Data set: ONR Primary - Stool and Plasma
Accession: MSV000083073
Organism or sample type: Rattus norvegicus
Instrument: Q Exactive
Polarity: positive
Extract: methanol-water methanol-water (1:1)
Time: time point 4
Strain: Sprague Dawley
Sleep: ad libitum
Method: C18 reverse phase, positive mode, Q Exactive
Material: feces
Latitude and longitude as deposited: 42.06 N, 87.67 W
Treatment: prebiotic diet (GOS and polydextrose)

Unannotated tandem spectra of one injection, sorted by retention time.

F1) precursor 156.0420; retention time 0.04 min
72.938 37
74.097 19
90.948 22
108.958 4
113.964 64
115.964 5
130.063 11
131.974 36
133.975 3
156.042 100

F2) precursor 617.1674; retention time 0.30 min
74.009 5
98.976 6
143.003 5
154.170 5
158.997 10
170.996 6
177.007 7
185.011 6
190.837 7
194.997 7
201.007 6
221.032 11
249.028 7
293.054 37
304.333 6
309.049 12
311.065 58
383.086 7
455.105 13
581.467 7
617.167 100

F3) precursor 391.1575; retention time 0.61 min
84.081 8
86.097 11
88.983 7
100.137 7
130.086 9
149.023 22
158.054 9
186.860 7
327.095 8
391.158 100

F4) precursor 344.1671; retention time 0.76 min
54.891 7
70.066 16
72.081 11
77.891 7
84.082 7
86.097 16
129.102 9
290.118 8
344.168 100

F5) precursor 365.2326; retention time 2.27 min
70.066 8
81.070 7
85.039 6
86.097 13
95.086 12
107.086 7
145.100 6
157.101 10
209.132 7
226.790 6
271.169 8
283.202 6
293.188 11
311.200 13
329.209 7
347.216 7
365.232 100

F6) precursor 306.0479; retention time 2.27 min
70.066 6
72.081 8
84.081 6
118.087 9
130.086 6
176.835 6
178.024 5
191.890 6
210.786 5
258.044 19
285.840 7
291.024 17
306.047 100

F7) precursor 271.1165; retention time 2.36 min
55.030 5
70.066 10
77.974 6
93.086 7
139.890 6
161.102 6
196.057 8
231.144 6
271.116 100

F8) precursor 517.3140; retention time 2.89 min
70.066 7
86.097 16
216.996 8
307.041 9
359.798 7
496.904 9
517.310 100

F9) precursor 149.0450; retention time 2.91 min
79.055 24
81.071 19
84.045 48
89.940 18
91.058 48
93.070 35
104.053 27
105.070 20
107.086 30
107.951 33
121.029 57
121.065 22
121.101 32
122.019 59
125.961 47
130.029 69
130.967 38
149.045 100

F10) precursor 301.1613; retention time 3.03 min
70.066 69
81.070 62
84.081 51
86.097 100
93.910 50
105.070 56
124.838 46
144.081 80
150.099 52
157.100 78
161.095 87
173.131 49
183.117 60
189.091 77
237.163 97
255.112 61
283.173 85

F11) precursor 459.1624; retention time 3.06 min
70.066 6
72.081 8
86.097 18
106.848 5
107.086 6
126.957 6
156.077 6
180.102 8
258.834 6
313.320 6
369.095 6
384.120 16
404.837 6
459.162 100

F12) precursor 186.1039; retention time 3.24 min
53.904 3
63.910 4
70.066 5
74.088 3
86.097 5
91.055 3
108.027 3
123.946 4
143.086 9
145.065 9
154.932 3
157.101 4
186.104 100
